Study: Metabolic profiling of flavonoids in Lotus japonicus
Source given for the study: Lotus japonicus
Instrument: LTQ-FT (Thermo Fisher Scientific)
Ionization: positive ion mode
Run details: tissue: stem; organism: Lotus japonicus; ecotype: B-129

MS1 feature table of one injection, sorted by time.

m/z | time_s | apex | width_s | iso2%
475.1832 | 2511 | 2.9e4 | 9 | -
532.1622 | 2513 | 3.4e4 | 11 | -
1042.3989 | 2514 | 6.6e4 | 13 | 19
989.3512 | 2514 | 5.2e4 | 13 | -
1047.3547 | 2514 | 4.3e4 | 12 | -
959.3402 | 2514 | 2.2e4 | 13 | -
412.2197 | 2517 | 4.9e4 | 10 | -
376.0342 | 2517 | 3.0e4 | 38 | -
378.0312 | 2517 | 2.8e4 | 86 | -
377.1823 | 2518 | 2.9e4 | 10 | -
272.1925 | 2519 | 7.0e4 | 21 | -
395.1930 | 2519 | 6.6e4 | 9 | -
417.1750 | 2519 | 3.4e4 | 9 | -
985.3042 | 2519 | 2.9e4 | 10 | -
295.2684 | 2521 | 8.0e4 | 6 | -
305.1584 | 2522 | 2.5e4 | 60 | -
714.2280 | 2523 | 2.4e4 | 7 | -
271.1854 | 2523 | 2.1e4 | 4 | -
250.2104 | 2526 | 5.5e4 | 22 | -
641.2111 | 2527 | 6.6e4 | 9 | -
918.3389 | 2527 | 3.6e4 | 14 | -
252.2180 | 2528 | 1.2e5 | 20 | -
738.3012 | 2529 | 2.4e4 | 8 | -
284.2079 | 2530 | 4.7e4 | 18 | -
557.2259 | 2531 | 3.2e4 | 9 | -
271.1858 | 2531 | 2.8e4 | 9 | -
459.2246 | 2532 | 1.1e5 | 10 | -
494.2621 | 2532 | 5.3e4 | 9 | -
376.0342 | 2532 | 2.8e4 | 35 | -
990.3556 | 2532 | 2.1e4 | 13 | -
499.2174 | 2532 | 3.1e4 | 10 | -
250.2104 | 2533 | 6.1e4 | 7 | -
615.1297 | 2533 | 3.9e4 | 11 | -
1009.3679 | 2533 | 2.3e4 | 12 | -
407.0839 | 2533 | 2.2e4 | 9 | -
267.2370 | 2534 | 3.9e4 | 12 | -
959.4918 | 2534 | 3.2e4 | 7 | -
617.1267 | 2534 | 2.6e4 | 9 | -
525.3061 | 2534 | 2.6e4 | 8 | -
1122.4548 | 2534 | 2.2e4 | 7 | -
294.2614 | 2535 | 3.0e4 | 23 | -
316.5981 | 2535 | 2.6e4 | 7 | -
598.2738 | 2535 | 2.1e4 | 8 | -
252.2180 | 2536 | 1.4e5 | 9 | -
688.2462 | 2541 | 6.3e4 | 15 | -
252.2179 | 2542 | 1.3e5 | 5 | -
718.2568 | 2542 | 7.6e4 | 16 | -
250.2104 | 2542 | 5.0e4 | 8 | -
593.2835 | 2545 | 1.1e5 | 9 | -
628.3209 | 2545 | 7.5e4 | 9 | -
633.2763 | 2545 | 5.7e4 | 9 | -
719.2604 | 2545 | 2.8e4 | 15 | -
252.2179 | 2545 | 1.3e5 | 6 | -
267.2370 | 2546 | 3.4e4 | 6 | -
600.7807 | 2547 | 5.2e4 | 17 | -
541.3011 | 2547 | 5.1e4 | 12 | -
1143.5654 | 2547 | 4.2e4 | 18 | -
535.1110 | 2547 | 4.1e4 | 10 | -
959.5280 | 2547 | 2.1e4 | 8 | -
519.3189 | 2548 | 9.9e4 | 10 | -
272.1925 | 2548 | 6.2e4 | 8 | -
284.2079 | 2548 | 5.1e4 | 22 | -
971.3253 | 2549 | 3.1e4 | 9 | -
665.2852 | 2550 | 2.2e4 | 11 | -
252.2179 | 2553 | 1.3e5 | 6 | -
250.2104 | 2553 | 5.3e4 | 14 | -
689.2832 | 2555 | 2.8e4 | 10 | -
525.3061 | 2557 | 2.6e4 | 10 | -
485.3132 | 2557 | 2.4e4 | 8 | -
673.7921 | 2557 | 2.1e4 | 10 | -
1059.5089 | 2558 | 1.0e5 | 9 | 19
1076.5354 | 2558 | 8.6e4 | 8 | 23
617.4083 | 2558 | 5.1e4 | 8 | -
1081.4910 | 2558 | 4.2e4 | 8 | -
425.0946 | 2558 | 3.9e4 | 9 | -
973.5077 | 2558 | 5.1e4 | 10 | -
267.2371 | 2558 | 3.9e4 | 20 | -
675.1937 | 2561 | 1.4e5 | 10 | 5
521.1681 | 2561 | 7.8e4 | 9 | -
272.1925 | 2561 | 6.4e4 | 11 | -
250.2104 | 2561 | 5.2e4 | 26 | -
617.1902 | 2561 | 3.3e4 | 9 | -
635.2006 | 2561 | 3.0e4 | 9 | -
666.8023 | 2561 | 2.9e4 | 9 | -
284.2080 | 2562 | 4.3e4 | 22 | -
894.3820 | 2563 | 5.0e4 | 8 | -
295.2685 | 2564 | 8.6e4 | 13 | -
899.3371 | 2564 | 2.3e4 | 9 | -
499.2175 | 2565 | 1.0e5 | 9 | -
272.1925 | 2565 | 5.7e4 | 9 | -
376.0342 | 2565 | 2.9e4 | 41 | -
539.1492 | 2565 | 2.1e4 | 11 | -
975.5236 | 2566 | 4.7e4 | 7 | -
646.2889 | 2566 | 3.1e4 | 8 | -
490.1731 | 2569 | 1.1e5 | 10 | -
253.2213 | 2569 | 4.3e4 | 26 | -
989.5020 | 2570 | 2.8e4 | 8 | -
653.2785 | 2571 | 2.5e4 | 8 | -
638.2911 | 2572 | 2.2e4 | 9 | -
1135.5626 | 2573 | 2.9e4 | 12 | -
